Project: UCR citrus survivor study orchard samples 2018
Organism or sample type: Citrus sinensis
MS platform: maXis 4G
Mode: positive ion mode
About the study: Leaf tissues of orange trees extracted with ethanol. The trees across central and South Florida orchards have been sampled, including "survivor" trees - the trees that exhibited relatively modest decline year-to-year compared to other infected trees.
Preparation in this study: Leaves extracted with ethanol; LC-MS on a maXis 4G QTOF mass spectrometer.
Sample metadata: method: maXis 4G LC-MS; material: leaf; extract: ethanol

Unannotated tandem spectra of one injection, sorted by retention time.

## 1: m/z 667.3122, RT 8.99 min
135.118: 86 | 244.064: 171 | 259.098: 145 | 265.134: 101 | 272.053: 299 | 290.906: 90
311.139: 110 | 339.733: 86 | 345.242: 180 | 349.139: 149 | 349.203: 84 | 380.075: 105
406.174: 123 | 411.114: 244 | 435.138: 88 | 437.200: 123 | 461.216: 103 | 463.182: 88
465.163: 97 | 475.220: 88 | 547.236: 139 | 554.248: 95 | 555.244: 86 | 564.282: 84
578.223: 119 | 593.309: 92 | 600.170: 95 | 609.265: 123 | 621.274: 1000 | 621.352: 86
622.279: 688 | 623.279: 165 | 664.323: 233 | 665.362: 123 | 665.408: 99 | 667.319: 657

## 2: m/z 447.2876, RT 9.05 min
81.071: 89 | 83.087: 115 | 98.984: 168 | 155.011: 450 | 155.068: 129 | 156.016: 98
160.115: 117 | 169.085: 89 | 183.014: 92 | 183.042: 1000 | 184.051: 151 | 187.146: 95
188.000: 101 | 197.115: 117 | 200.147: 95 | 204.053: 115 | 205.124: 101 | 216.082: 95
243.175: 109 | 249.111: 84 | 250.943: 109 | 259.092: 89 | 279.081: 81 | 290.160: 112
312.108: 115 | 331.240: 101 | 341.234: 95 | 367.697: 98 | 379.209: 101 | 396.081: 129
403.119: 84 | 414.176: 84 | 427.352: 84 | 428.319: 95 | 430.298: 120 | 445.383: 117

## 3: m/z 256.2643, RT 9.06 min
84.082: 25 | 88.075: 71 | 117.072: 23 | 135.116: 23 | 136.960: 23 | 144.084: 38
149.058: 25 | 161.059: 72 | 163.039: 25 | 167.098: 22 | 171.079: 48 | 177.053: 37
184.054: 32 | 185.061: 42 | 187.039: 37 | 187.081: 25 | 189.054: 146 | 191.145: 22
201.056: 203 | 202.025: 91 | 203.031: 65 | 205.049: 164 | 213.055: 89 | 215.066: 30
215.093: 28 | 217.052: 198 | 217.086: 60 | 219.068: 56 | 226.058: 24 | 227.072: 236
229.050: 1000 | 229.086: 24 | 241.090: 37 | 243.064: 54 | 244.076: 80 | 256.263: 951

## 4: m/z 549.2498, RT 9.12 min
81.070: 80 | 83.085: 70 | 149.000: 100 | 149.083: 74 | 204.974: 78 | 209.078: 70
223.112: 111 | 229.086: 83 | 242.995: 85 | 257.118: 81 | 265.030: 63 | 269.859: 65
293.137: 126 | 305.127: 91 | 305.256: 63 | 323.260: 81 | 355.056: 70 | 361.047: 76
375.165: 65 | 381.208: 83 | 391.056: 65 | 417.159: 72 | 419.228: 111 | 420.179: 72
421.236: 67 | 432.458: 85 | 433.203: 106 | 459.248: 81 | 465.247: 78 | 477.215: 69
503.242: 431 | 505.213: 67 | 520.243: 100 | 521.247: 296 | 547.357: 102 | 549.249: 1000

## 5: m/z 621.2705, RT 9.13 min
183.113: 35 | 194.082: 58 | 272.072: 46 | 311.156: 38 | 379.199: 36 | 384.110: 35
393.202: 39 | 398.990: 43 | 417.204: 40 | 418.177: 40 | 419.190: 44 | 419.223: 69
430.186: 39 | 433.198: 143 | 445.209: 59 | 446.215: 75 | 447.212: 96 | 459.213: 46
461.198: 36 | 473.220: 35 | 474.204: 42 | 475.217: 107 | 503.240: 44 | 506.217: 43
519.239: 161 | 520.247: 105 | 521.253: 228 | 522.266: 40 | 533.213: 35 | 547.229: 120
549.245: 35 | 550.251: 41 | 585.287: 56 | 593.286: 50 | 605.305: 44 | 621.269: 1000

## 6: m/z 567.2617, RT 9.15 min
151.144: 51 | 181.120: 48 | 212.088: 45 | 229.084: 49 | 254.082: 53 | 283.074: 41
283.272: 68 | 285.297: 47 | 321.735: 61 | 331.062: 55 | 340.974: 43 | 344.980: 43
345.925: 42 | 351.161: 42 | 400.192: 60 | 407.235: 74 | 421.200: 142 | 424.059: 41
433.121: 49 | 435.222: 49 | 451.217: 107 | 461.193: 48 | 477.195: 55 | 477.232: 57
494.270: 76 | 509.262: 53 | 523.239: 123 | 523.274: 133 | 524.224: 42 | 524.273: 54
539.269: 69 | 540.260: 72 | 549.250: 183 | 550.253: 61 | 565.378: 59 | 567.258: 1000

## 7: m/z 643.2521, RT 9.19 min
83.087: 44 | 149.133: 46 | 180.044: 46 | 248.091: 43 | 303.159: 51 | 309.077: 41
410.658: 46 | 412.106: 73 | 418.215: 46 | 449.231: 44 | 450.201: 46 | 468.155: 41
488.155: 45 | 509.187: 62 | 510.209: 58 | 524.188: 73 | 525.221: 210 | 526.226: 59
547.225: 47 | 553.221: 1000 | 554.225: 583 | 555.210: 60 | 557.181: 52 | 557.331: 44
597.213: 84 | 604.218: 63 | 616.280: 45 | 621.218: 71 | 621.271: 120 | 624.292: 69
632.192: 61 | 633.226: 46 | 635.835: 41 | 641.252: 41 | 641.300: 75 | 643.253: 528

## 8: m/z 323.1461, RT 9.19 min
110.100: 90 | 138.060: 84 | 155.080: 84 | 157.062: 108 | 159.079: 181 | 168.051: 87
173.023: 84 | 181.064: 93 | 183.076: 93 | 193.079: 96 | 213.052: 253 | 217.052: 96
223.751: 99 | 227.069: 166 | 229.043: 166 | 229.083: 96 | 235.071: 154 | 239.072: 385
241.125: 90 | 243.104: 166 | 252.116: 99 | 253.134: 123 | 254.102: 102 | 255.066: 304
259.102: 181 | 265.056: 87 | 268.014: 123 | 271.094: 187 | 279.098: 99 | 281.075: 792
282.049: 142 | 282.079: 247 | 297.113: 639 | 299.097: 205 | 321.166: 135 | 323.149: 1000

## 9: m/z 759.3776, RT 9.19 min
116.071: 59 | 163.073: 68 | 165.057: 85 | 247.169: 59 | 271.039: 57 | 291.022: 69
296.356: 63 | 333.205: 59 | 379.421: 63 | 404.167: 71 | 427.270: 97 | 432.185: 99
434.329: 85 | 447.211: 105 | 462.206: 74 | 470.199: 62 | 475.210: 137 | 479.243: 60
481.677: 66 | 503.118: 71 | 530.113: 63 | 535.234: 253 | 548.240: 86 | 550.251: 94
564.218: 59 | 570.200: 60 | 583.333: 76 | 604.151: 97 | 607.256: 99 | 608.267: 1000
609.260: 552 | 611.264: 69 | 619.136: 63 | 622.289: 110 | 631.187: 108 | 759.370: 133

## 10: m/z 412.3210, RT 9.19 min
83.083: 153 | 97.099: 136 | 121.066: 1000 | 122.067: 149 | 135.079: 140 | 137.098: 140
145.094: 140 | 152.109: 783 | 165.086: 230 | 171.114: 136 | 178.050: 170 | 186.051: 140
197.084: 183 | 209.083: 157 | 220.129: 209 | 223.056: 166 | 233.220: 145 | 273.149: 243
275.156: 140 | 276.191: 221 | 279.181: 183 | 284.120: 170 | 290.993: 145 | 292.111: 136
304.239: 183 | 307.135: 136 | 313.207: 494 | 315.264: 153 | 317.235: 230 | 331.211: 264
349.228: 162 | 360.126: 149 | 377.740: 149 | 383.152: 140 | 410.300: 191 | 412.317: 962

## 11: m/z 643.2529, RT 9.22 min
229.087: 18 | 295.192: 29 | 316.195: 23 | 317.203: 41 | 317.726: 15 | 325.173: 28
387.247: 15 | 399.229: 30 | 412.106: 19 | 441.118: 24 | 442.123: 16 | 479.299: 35
479.798: 31 | 480.243: 74 | 480.750: 46 | 481.750: 23 | 525.225: 42 | 553.222: 1000
554.223: 383 | 555.225: 48 | 586.190: 20 | 597.216: 107 | 598.211: 20 | 613.166: 17
614.181: 16 | 621.269: 80 | 622.271: 36 | 627.296: 57 | 639.318: 32 | 639.392: 24
639.451: 20 | 640.250: 16 | 640.326: 25 | 640.394: 18 | 641.280: 36 | 643.253: 608

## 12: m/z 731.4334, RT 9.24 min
111.084: 13 | 145.049: 22 | 149.129: 20 | 212.085: 16 | 295.194: 37 | 301.197: 15
310.202: 15 | 331.963: 13 | 335.134: 17 | 349.170: 12 | 369.120: 13 | 376.707: 13
398.213: 24 | 403.191: 32 | 404.198: 15 | 448.735: 12 | 453.210: 97 | 454.211: 19
455.213: 18 | 471.328: 18 | 480.242: 14 | 496.775: 15 | 508.083: 13 | 519.238: 13
519.290: 62 | 520.299: 33 | 558.312: 17 | 601.534: 14 | 642.280: 13 | 712.542: 17
728.375: 14 | 728.441: 31 | 729.219: 17 | 729.317: 34 | 729.424: 19 | 731.433: 1000

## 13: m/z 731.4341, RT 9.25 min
127.044: 20 | 195.059: 21 | 223.093: 26 | 248.028: 25 | 252.937: 17 | 259.091: 47
260.236: 27 | 303.323: 17 | 304.271: 18 | 328.799: 17 | 331.213: 18 | 334.113: 17
334.136: 20 | 351.201: 19 | 359.095: 19 | 368.137: 17 | 403.186: 20 | 405.361: 18
447.164: 19 | 453.209: 101 | 454.215: 27 | 471.353: 28 | 472.254: 19 | 519.289: 108
550.484: 21 | 570.210: 26 | 610.663: 18 | 614.309: 20 | 639.276: 26 | 653.303: 20
660.084: 19 | 680.292: 18 | 712.552: 32 | 729.326: 46 | 729.394: 20 | 731.435: 1000

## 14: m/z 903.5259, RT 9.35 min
81.067: 12 | 91.056: 13 | 95.086: 23 | 107.086: 16 | 109.102: 27 | 119.049: 101
121.102: 31 | 123.118: 22 | 133.104: 13 | 135.120: 14 | 147.044: 1000 | 147.116: 24
148.047: 56 | 165.054: 43 | 215.179: 16 | 235.206: 12 | 251.201: 30 | 307.232: 51
325.238: 37 | 471.275: 105 | 472.278: 36 | 553.225: 15 | 557.417: 34 | 558.430: 13
559.437: 25 | 575.435: 152 | 576.436: 43 | 577.434: 19 | 635.314: 14 | 645.307: 65
646.296: 19 | 722.471: 12 | 739.478: 67 | 740.487: 27 | 741.491: 12 | 903.523: 137

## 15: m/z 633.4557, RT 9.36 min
97.102: 7 | 176.078: 9 | 231.892: 11 | 234.100: 7 | 241.124: 6 | 259.093: 10
285.092: 7 | 293.185: 6 | 323.183: 7 | 354.052: 7 | 362.101: 7 | 399.408: 7
404.182: 6 | 406.221: 7 | 410.099: 7 | 411.111: 8 | 412.138: 6 | 426.181: 7
428.965: 6 | 447.167: 8 | 471.245: 6 | 487.290: 6 | 499.342: 6 | 501.334: 10
518.115: 7 | 533.239: 8 | 534.246: 7 | 547.309: 6 | 561.358: 6 | 586.209: 11
594.304: 7 | 605.236: 7 | 630.500: 9 | 631.394: 20 | 631.807: 7 | 633.457: 1000

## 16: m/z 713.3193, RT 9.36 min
444.232: 93 | 445.199: 104 | 459.183: 95 | 459.226: 115 | 461.241: 88 | 478.196: 79
487.175: 152 | 489.235: 106 | 502.217: 136 | 515.177: 106 | 515.209: 141 | 516.181: 113
517.234: 117 | 518.223: 116 | 533.225: 106 | 544.212: 399 | 545.217: 165 | 560.236: 114
561.219: 117 | 575.250: 117 | 579.216: 109 | 588.245: 125 | 589.240: 132 | 607.257: 161
608.240: 89 | 617.232: 107 | 618.249: 146 | 619.252: 113 | 619.287: 88 | 663.285: 748
664.284: 432 | 665.295: 186 | 667.285: 92 | 695.314: 186 | 696.318: 95 | 713.322: 1000

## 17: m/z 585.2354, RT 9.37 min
145.102: 45 | 169.106: 22 | 221.156: 40 | 262.146: 23 | 279.146: 24 | 353.182: 28
354.181: 21 | 367.190: 29 | 369.206: 47 | 379.191: 24 | 398.213: 21 | 409.205: 27
410.214: 32 | 423.183: 22 | 424.220: 24 | 425.196: 40 | 425.231: 56 | 426.209: 21
441.191: 30 | 451.205: 39 | 453.228: 116 | 454.229: 58 | 462.208: 21 | 463.214: 25
469.232: 41 | 470.235: 25 | 481.224: 143 | 482.225: 64 | 497.222: 28 | 498.227: 246
499.230: 86 | 525.215: 123 | 526.218: 37 | 527.225: 20 | 583.416: 78 | 585.237: 1000

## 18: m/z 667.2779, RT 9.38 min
125.057: 74 | 225.140: 70 | 349.139: 152 | 389.183: 88 | 435.214: 97 | 462.207: 88
489.221: 93 | 504.266: 71 | 505.185: 83 | 505.216: 86 | 507.221: 106 | 507.261: 71
517.222: 429 | 518.223: 101 | 519.247: 80 | 535.231: 267 | 549.256: 77 | 551.231: 90
551.264: 132 | 561.276: 106 | 565.261: 97 | 579.230: 520 | 579.285: 178 | 580.227: 200
580.275: 302 | 581.282: 108 | 592.159: 108 | 597.305: 140 | 621.240: 213 | 623.405: 206
625.298: 252 | 626.306: 103 | 633.294: 105 | 636.301: 90 | 651.312: 149 | 667.279: 1000

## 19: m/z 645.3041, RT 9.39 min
153.021: 42 | 185.044: 53 | 193.152: 42 | 199.973: 49 | 212.152: 43 | 216.058: 47
240.087: 43 | 241.984: 47 | 249.095: 53 | 261.994: 43 | 263.056: 85 | 267.113: 42
291.192: 51 | 298.270: 43 | 300.033: 55 | 321.156: 46 | 323.006: 54 | 349.140: 58
361.060: 43 | 377.246: 43 | 385.363: 54 | 401.124: 49 | 441.112: 120 | 442.116: 58
466.225: 47 | 481.233: 42 | 487.284: 46 | 489.074: 49 | 569.253: 48 | 604.250: 48
609.259: 58 | 609.445: 54 | 609.488: 65 | 627.297: 59 | 643.263: 95 | 645.302: 1000

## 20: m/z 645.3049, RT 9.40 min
95.047: 36 | 97.064: 38 | 120.047: 44 | 123.045: 35 | 137.061: 39 | 157.088: 35
193.057: 36 | 213.158: 48 | 241.168: 50 | 249.075: 35 | 275.114: 37 | 299.250: 40
301.083: 53 | 316.203: 41 | 320.151: 36 | 321.080: 39 | 323.143: 61 | 344.095: 42
398.097: 50 | 411.072: 59 | 428.090: 37 | 441.058: 36 | 441.116: 42 | 480.206: 48
495.245: 42 | 497.265: 49 | 557.263: 40 | 605.311: 60 | 613.117: 35 | 615.255: 46
627.285: 112 | 635.228: 41 | 641.742: 43 | 643.290: 161 | 643.350: 53 | 645.305: 1000

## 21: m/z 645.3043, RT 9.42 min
81.069: 81 | 123.046: 99 | 131.069: 79 | 153.021: 85 | 157.101: 79 | 171.121: 94
197.071: 103 | 229.091: 193 | 243.067: 92 | 254.114: 85 | 307.162: 128 | 316.696: 115
323.192: 83 | 325.232: 90 | 329.152: 83 | 329.691: 92 | 330.166: 79 | 337.162: 81
363.240: 106 | 367.196: 157 | 369.181: 83 | 407.309: 81 | 423.211: 81 | 445.371: 83
459.191: 108 | 461.811: 81 | 481.252: 175 | 495.246: 97 | 543.252: 83 | 600.435: 94
613.222: 85 | 631.430: 117 | 642.343: 155 | 643.273: 157 | 643.308: 173 | 645.301: 1000

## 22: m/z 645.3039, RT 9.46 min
191.181: 20 | 238.084: 25 | 255.090: 24 | 263.057: 31 | 287.042: 21 | 319.200: 27
325.214: 24 | 337.202: 51 | 349.145: 26 | 383.074: 53 | 384.193: 55 | 385.189: 26
394.231: 20 | 397.087: 40 | 398.064: 21 | 398.097: 116 | 441.119: 33 | 475.223: 20
481.267: 22 | 494.140: 21 | 495.173: 26 | 514.141: 23 | 542.127: 37 | 542.171: 23
559.136: 33 | 591.283: 37 | 605.307: 39 | 606.274: 21 | 615.261: 54 | 627.659: 21
630.285: 29 | 631.277: 28 | 637.282: 21 | 643.264: 39 | 643.322: 32 | 645.301: 1000

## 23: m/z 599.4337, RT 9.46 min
119.087: 49 | 121.100: 41 | 133.101: 27 | 157.104: 43 | 167.105: 56 | 169.103: 31
171.120: 28 | 175.151: 38 | 177.093: 26 | 187.148: 28 | 200.114: 27 | 203.142: 54
209.129: 35 | 219.103: 23 | 221.160: 25 | 243.105: 26 | 267.116: 29 | 271.208: 28
319.194: 427 | 319.248: 28 | 320.005: 25 | 320.199: 127 | 336.187: 25 | 337.206: 1000
338.208: 175 | 339.218: 24 | 345.247: 27 | 349.122: 27 | 356.218: 27 | 360.223: 32
371.084: 27 | 431.317: 28 | 480.248: 27 | 481.319: 22 | 553.423: 23 | 583.410: 27

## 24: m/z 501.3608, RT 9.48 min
91.053: 31 | 142.948: 23 | 147.047: 23 | 156.888: 20 | 178.109: 26 | 185.002: 23
189.055: 20 | 219.053: 43 | 228.085: 21 | 237.111: 21 | 243.105: 21 | 246.126: 20
259.094: 56 | 260.106: 22 | 261.187: 40 | 300.160: 20 | 307.157: 26 | 336.211: 23
340.224: 21 | 343.075: 24 | 343.319: 20 | 346.068: 20 | 361.131: 20 | 381.321: 20
415.244: 20 | 421.204: 26 | 438.386: 23 | 441.329: 25 | 457.361: 23 | 483.340: 43
498.250: 29 | 498.348: 33 | 499.246: 65 | 499.287: 40 | 499.336: 128 | 501.358: 1000

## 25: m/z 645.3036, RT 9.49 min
96.118: 70 | 123.043: 126 | 145.107: 74 | 147.114: 128 | 150.092: 70 | 151.076: 79
153.091: 65 | 187.979: 67 | 209.045: 70 | 217.005: 85 | 226.066: 79 | 235.149: 65
265.258: 69 | 313.088: 65 | 316.146: 77 | 321.204: 67 | 321.239: 72 | 351.125: 67
387.207: 82 | 398.104: 116 | 412.078: 70 | 433.317: 69 | 444.671: 93 | 451.321: 97
461.144: 102 | 465.119: 74 | 480.746: 69 | 486.259: 77 | 510.267: 90 | 559.111: 87
599.254: 72 | 603.258: 70 | 615.253: 85 | 643.264: 121 | 643.360: 77 | 645.297: 1000

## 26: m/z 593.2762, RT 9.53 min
349.142: 84 | 350.148: 58 | 373.152: 42 | 393.210: 67 | 403.039: 44 | 405.207: 55
418.210: 47 | 419.220: 89 | 421.199: 78 | 430.221: 45 | 431.188: 71 | 445.202: 56
447.217: 91 | 449.195: 67 | 459.217: 51 | 461.195: 67 | 463.206: 45 | 464.221: 40
474.202: 89 | 475.210: 153 | 479.253: 41 | 490.237: 69 | 501.214: 67 | 501.257: 43
510.276: 48 | 521.228: 41 | 547.231: 86 | 547.274: 42 | 549.277: 60 | 565.291: 62
566.279: 46 | 575.261: 463 | 576.277: 129 | 577.277: 67 | 591.260: 168 | 593.279: 1000

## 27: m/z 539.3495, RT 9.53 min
132.060: 61 | 165.051: 40 | 194.011: 308 | 218.995: 40 | 238.883: 39 | 253.107: 43
255.232: 50 | 256.264: 49 | 279.193: 52 | 281.042: 42 | 281.081: 554 | 282.087: 49
283.084: 100 | 283.262: 641 | 284.266: 188 | 285.271: 46 | 287.077: 42 | 290.265: 48
299.096: 196 | 299.200: 61 | 311.115: 64 | 311.243: 44 | 323.146: 160 | 324.147: 43
326.105: 40 | 329.168: 39 | 370.330: 261 | 371.336: 124 | 387.113: 38 | 463.219: 43
465.197: 46 | 513.173: 43 | 537.264: 162 | 537.320: 512 | 537.484: 43 | 539.352: 1000

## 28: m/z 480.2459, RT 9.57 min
129.068: 59 | 135.115: 77 | 137.130: 86 | 177.088: 88 | 199.099: 59 | 221.084: 67
234.043: 59 | 251.068: 1000 | 252.081: 75 | 269.080: 258 | 307.165: 80 | 308.161: 197
312.062: 64 | 316.198: 535 | 316.699: 194 | 317.202: 127 | 325.171: 194 | 325.242: 72
326.202: 78 | 328.301: 65 | 335.181: 114 | 353.305: 95 | 367.164: 73 | 389.702: 62
390.986: 59 | 398.223: 290 | 398.728: 189 | 399.237: 126 | 436.205: 73 | 453.126: 65
463.290: 60 | 477.289: 83 | 477.323: 111 | 477.353: 69 | 478.346: 111 | 480.239: 188

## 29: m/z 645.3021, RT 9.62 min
79.059: 113 | 81.070: 100 | 93.067: 159 | 149.130: 82 | 159.124: 117 | 165.108: 88
175.110: 103 | 189.161: 94 | 191.110: 82 | 209.102: 84 | 275.196: 111 | 320.247: 82
335.221: 84 | 351.231: 90 | 367.248: 134 | 398.093: 121 | 411.061: 188 | 441.124: 199
442.116: 155 | 443.139: 98 | 455.392: 88 | 545.218: 113 | 568.256: 82 | 575.268: 100
583.339: 82 | 606.322: 121 | 609.451: 84 | 624.481: 123 | 627.459: 176 | 642.375: 123
642.418: 105 | 642.477: 153 | 643.257: 172 | 643.323: 115 | 643.367: 169 | 645.304: 1000

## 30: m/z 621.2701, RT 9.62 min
165.090: 120 | 181.123: 52 | 221.154: 75 | 253.071: 51 | 389.086: 47 | 394.202: 45
404.130: 56 | 417.210: 47 | 419.136: 72 | 419.220: 46 | 421.235: 44 | 431.222: 57
445.204: 74 | 446.243: 74 | 447.219: 62 | 459.225: 47 | 460.223: 86 | 462.252: 46
463.213: 79 | 473.201: 45 | 475.214: 282 | 476.220: 152 | 477.225: 90 | 486.210: 45
487.214: 113 | 501.232: 77 | 502.229: 86 | 531.250: 46 | 547.234: 356 | 548.241: 324
549.242: 128 | 550.254: 146 | 579.295: 254 | 580.297: 100 | 619.383: 51 | 621.270: 1000

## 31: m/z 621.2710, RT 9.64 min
361.096: 75 | 389.095: 57 | 405.208: 63 | 419.132: 81 | 430.210: 70 | 431.227: 117
446.251: 72 | 448.197: 56 | 449.228: 85 | 460.219: 68 | 461.232: 71 | 463.207: 64
473.231: 100 | 475.219: 147 | 476.219: 158 | 477.227: 81 | 478.236: 56 | 487.212: 97
488.212: 59 | 489.229: 72 | 501.223: 60 | 502.235: 85 | 519.242: 66 | 531.253: 68
547.235: 380 | 548.240: 371 | 549.251: 142 | 550.258: 181 | 551.259: 90 | 559.272: 67
561.292: 96 | 579.298: 359 | 580.307: 116 | 600.420: 58 | 619.284: 125 | 621.269: 1000

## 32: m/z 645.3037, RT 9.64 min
110.039: 97 | 147.119: 146 | 189.160: 103 | 201.135: 141 | 211.085: 123 | 213.112: 149
213.158: 123 | 223.090: 136 | 251.076: 126 | 257.167: 128 | 309.130: 108 | 324.194: 100
372.125: 110 | 398.094: 100 | 411.065: 200 | 419.137: 164 | 432.169: 174 | 440.121: 115
441.115: 310 | 474.182: 123 | 486.397: 100 | 496.178: 103 | 554.431: 128 | 572.217: 123
607.802: 105 | 609.447: 103 | 624.256: 100 | 624.483: 169 | 627.305: 161 | 641.428: 126
641.483: 113 | 642.375: 213 | 642.486: 156 | 643.356: 100 | 643.423: 241 | 645.303: 1000

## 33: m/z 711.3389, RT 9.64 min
97.062: 154 | 119.050: 178 | 158.876: 178 | 175.113: 198 | 200.086: 174 | 211.130: 194
215.069: 202 | 224.096: 150 | 249.078: 174 | 253.132: 174 | 257.840: 154 | 309.098: 150
325.172: 162 | 334.090: 170 | 360.173: 158 | 381.271: 166 | 409.119: 190 | 420.173: 154
451.739: 182 | 483.392: 174 | 489.188: 213 | 502.206: 158 | 546.220: 174 | 547.189: 170
567.845: 213 | 591.256: 344 | 619.254: 281 | 620.257: 431 | 640.410: 249 | 649.263: 545
650.265: 178 | 665.309: 403 | 666.293: 368 | 667.263: 233 | 709.784: 158 | 711.341: 1000

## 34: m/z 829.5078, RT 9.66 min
110.104: 27 | 145.142: 27 | 147.040: 37 | 173.142: 32 | 194.113: 27 | 213.049: 25
243.083: 37 | 250.901: 27 | 272.054: 31 | 306.249: 36 | 313.087: 31 | 333.193: 25
338.292: 34 | 355.004: 28 | 390.947: 41 | 391.020: 27 | 398.184: 27 | 413.189: 26
435.142: 29 | 445.063: 26 | 496.264: 30 | 501.349: 75 | 519.296: 136 | 519.414: 31
520.298: 44 | 529.192: 28 | 532.259: 28 | 551.282: 56 | 553.266: 39 | 609.355: 28
731.437: 31 | 747.382: 28 | 758.877: 25 | 825.546: 40 | 827.422: 25 | 829.510: 1000

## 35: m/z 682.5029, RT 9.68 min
107.085: 172 | 122.125: 80 | 129.069: 90 | 147.120: 139 | 175.147: 108 | 189.165: 188
201.165: 102 | 237.159: 93 | 295.152: 90 | 389.223: 97 | 407.240: 93 | 447.211: 110
476.214: 97 | 479.203: 102 | 504.279: 102 | 505.182: 170 | 507.250: 108 | 509.241: 102
509.327: 86 | 532.267: 86 | 537.209: 137 | 554.528: 249 | 555.523: 88 | 580.268: 219
594.143: 91 | 607.275: 97 | 608.261: 84 | 620.325: 393 | 637.267: 188 | 645.306: 190
646.319: 106 | 650.319: 176 | 664.487: 93 | 679.332: 260 | 680.353: 104 | 682.499: 1000

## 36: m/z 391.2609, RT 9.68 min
95.087: 36 | 109.063: 32 | 149.030: 37 | 149.133: 42 | 160.991: 40 | 165.063: 53
167.035: 43 | 169.035: 38 | 171.828: 35 | 187.144: 35 | 211.078: 42 | 223.067: 35
223.098: 53 | 227.062: 42 | 247.127: 51 | 255.137: 53 | 256.066: 41 | 257.064: 48
258.122: 44 | 270.075: 37 | 283.072: 49 | 288.065: 43 | 302.113: 40 | 322.276: 51
323.154: 65 | 324.059: 35 | 328.166: 48 | 328.793: 42 | 331.079: 42 | 349.140: 351
350.138: 45 | 359.078: 211 | 371.109: 80 | 374.102: 108 | 389.122: 200 | 391.263: 1000

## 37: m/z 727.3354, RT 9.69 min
384.426: 117 | 403.198: 265 | 407.225: 115 | 460.225: 138 | 479.245: 103 | 487.171: 269
491.186: 115 | 492.219: 117 | 501.191: 203 | 515.168: 112 | 515.205: 104 | 517.232: 257
529.193: 108 | 533.206: 103 | 534.209: 110 | 543.226: 161 | 544.206: 198 | 545.204: 219
545.249: 126 | 546.214: 138 | 579.231: 145 | 589.236: 257 | 590.256: 168 | 591.251: 129
599.505: 159 | 600.499: 173 | 601.511: 106 | 607.251: 103 | 610.288: 104 | 617.235: 135
617.274: 152 | 645.283: 112 | 663.280: 1000 | 664.292: 349 | 709.323: 149 | 727.335: 887

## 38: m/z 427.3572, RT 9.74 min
100.082: 123 | 109.106: 123 | 115.052: 120 | 133.099: 123 | 144.975: 113 | 149.095: 250
165.094: 976 | 166.099: 225 | 177.100: 194 | 181.084: 253 | 191.109: 250 | 193.087: 130
195.025: 109 | 197.082: 141 | 199.110: 109 | 203.146: 130 | 206.059: 127 | 208.146: 109
215.144: 123 | 229.202: 116 | 245.117: 113 | 255.169: 162 | 271.205: 116 | 295.145: 109
297.134: 109 | 328.215: 123 | 345.025: 137 | 363.266: 141 | 391.332: 204 | 396.248: 116
406.371: 134 | 409.331: 113 | 409.360: 201 | 425.223: 331 | 425.281: 243 | 427.361: 1000

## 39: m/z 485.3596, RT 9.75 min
81.070: 21 | 107.086: 22 | 123.039: 26 | 137.130: 17 | 147.116: 22 | 161.101: 24
166.091: 20 | 201.061: 21 | 215.141: 26 | 217.049: 43 | 218.091: 18 | 229.067: 25
229.090: 33 | 231.024: 25 | 237.064: 24 | 250.051: 18 | 259.082: 19 | 275.100: 17
275.167: 20 | 283.104: 21 | 311.122: 19 | 319.048: 22 | 325.134: 19 | 335.048: 28
353.156: 20 | 355.313: 22 | 381.121: 21 | 395.322: 23 | 444.065: 21 | 462.169: 24
465.152: 28 | 483.198: 26 | 483.251: 36 | 483.345: 42 | 483.378: 33 | 485.360: 1000

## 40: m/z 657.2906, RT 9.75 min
185.101: 72 | 380.182: 71 | 393.191: 75 | 409.199: 134 | 421.207: 106 | 423.219: 200
424.217: 79 | 437.240: 192 | 439.209: 100 | 441.223: 88 | 453.195: 79 | 467.210: 88
479.243: 126 | 480.257: 72 | 481.225: 391 | 482.231: 120 | 483.229: 67 | 496.244: 230
497.259: 157 | 523.237: 146 | 524.238: 130 | 525.235: 147 | 541.256: 80 | 542.242: 83
567.249: 95 | 583.251: 238 | 584.252: 93 | 591.256: 75 | 611.156: 70 | 611.255: 1000
612.254: 424 | 613.263: 172 | 613.307: 501 | 614.308: 289 | 654.340: 96 | 657.292: 510
